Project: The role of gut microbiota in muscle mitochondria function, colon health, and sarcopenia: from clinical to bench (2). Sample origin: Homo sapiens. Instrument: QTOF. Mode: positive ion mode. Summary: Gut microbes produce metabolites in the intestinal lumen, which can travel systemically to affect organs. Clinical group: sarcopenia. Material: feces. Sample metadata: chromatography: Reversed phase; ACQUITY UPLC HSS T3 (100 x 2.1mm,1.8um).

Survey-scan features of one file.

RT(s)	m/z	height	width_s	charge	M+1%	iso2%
364	354.263	7.9e2	4	-	-	-
364	419.325	7.8e2	4	-	-	-
364	309.205	6.5e2	82	-	-	-
364	383.204	3.3e2	3	-	-	-
364	533.306	3.0e2	4	-	-	-
364	515.297	2.7e2	7	-	-	-
365	381.311	1.6e3	6	1	32	-
365	433.330	4.2e2	2	-	-	-
365	237.148	3.4e2	9	-	-	-
365	529.889	3.0e2	15	-	-	-
365	472.243	1.1e3	3	1	37	-
365	187.064	3.0e2	6	-	-	-
366	295.227	1.2e3	79	-	-	-
366	563.353	4.0e2	54	-	-	-
366	229.142	2.5e2	2	-	-	-
367	542.289	6.1e2	4	-	-	-
367	297.242	5.9e2	7	-	-	-
367	338.967	4.3e2	46	-	-	-
367	301.154	1.3e3	3	-	-	-
367	387.273	5.1e2	5	-	-	-
367	285.253	5.0e2	5	-	-	-
367	247.171	4.4e2	4	-	-	-
367	463.265	4.1e2	22	-	-	-
367	461.408	4.0e2	2	-	-	-
367	378.247	3.4e2	5	-	-	-
368	385.342	8.7e2	6	-	-	-
368	142.976	6.1e2	139	-	-	-
368	561.338	4.7e2	53	-	-	-
368	537.340	2.9e2	4	-	-	-
369	421.306	4.9e2	2	-	-	-
369	443.287	3.4e2	2	-	-	-
369	228.196	3.0e2	7	-	-	-
369	363.301	5.7e2	3	-	-	-
369	94.041	4.8e2	171	-	-	-
369	533.381	3.6e2	2	-	-	-
370	577.328	5.8e2	5	-	-	-
370	263.162	4.6e2	54	-	-	-
370	262.981	4.4e2	49	-	-	-
370	253.180	3.8e2	21	-	-	-
370	594.335	3.4e2	20	-	-	-
370	107.070	2.9e2	3	-	-	-
370	333.264	5.7e2	6	-	-	-
370	511.338	4.0e2	2	-	-	-
371	355.245	1.6e3	4	-	-	-
371	247.086	6.9e2	3	-	-	-
371	279.232	4.4e2	16	-	-	-
372	298.274	1.3e3	4	-	-	-
372	327.043	2.3e2	2	-	-	-
373	222.170	1.0e3	5	-	-	-
373	251.057	4.3e2	2	-	-	-
373	592.322	2.8e2	2	-	-	-
373	89.060	8.3e2	9	-	-	-
373	589.301	6.6e2	4	-	-	-
373	145.123	5.6e2	4	-	-	-
373	306.086	4.2e2	3	-	-	-
373	385.114	3.6e2	3	-	-	-
373	591.315	3.4e2	5	-	-	-
374	287.134	4.7e2	3	-	-	-
374	398.340	3.2e2	3	-	-	-
374	325.199	2.4e2	5	-	-	-
375	322.141	4.6e2	2	-	-	-
375	302.174	1.6e3	3	-	-	-
375	300.159	8.5e2	3	-	-	-
375	323.183	8.0e2	44	-	-	-
375	517.312	7.9e2	10	-	-	-
375	279.232	3.3e2	4	-	-	-
376	439.357	1.1e3	3	-	-	-
376	611.342	3.4e2	4	-	-	-
376	250.112	9.9e2	4	-	-	-
376	495.331	4.8e2	31	-	-	-
376	342.227	2.9e2	4	-	-	-
377	577.330	2.5e2	2	-	-	-
377	381.310	3.1e2	3	-	-	-
378	362.304	1.3e3	3	-	-	-
378	209.154	3.1e2	7	-	-	-
379	285.289	4.0e2	4	-	-	-
380	247.172	4.6e2	3	-	-	-
381	187.064	2.6e2	4	-	-	-
381	230.248	1.0e3	4	-	-	-
381	277.183	3.8e2	2	-	-	-
382	527.313	1.6e3	3	1	36	-
382	435.325	1.3e3	3	1	36	-
382	425.340	7.4e2	2	-	-	-
382	337.253	6.8e2	3	-	-	-
382	355.262	6.0e2	3	-	-	-
382	999.684	5.3e2	2	-	-	-
382	309.258	4.4e2	3	-	-	-
382	529.889	3.0e2	8	-	-	-
383	533.307	2.9e2	9	-	-	-
383	463.265	2.9e2	5	-	-	-
383	221.153	2.8e2	4	-	-	-
384	465.329	8.8e2	3	-	-	-
384	503.337	4.5e2	7	-	-	-
384	130.159	4.3e2	58	-	-	-
384	589.300	1.3e3	8	-	-	-
384	347.183	2.8e2	5	-	-	-
385	367.208	3.1e2	11	-	-	-
386	406.352	9.5e2	4	-	-	-
386	239.163	3.6e2	7	-	-	-
386	518.318	3.0e2	4	-	-	-
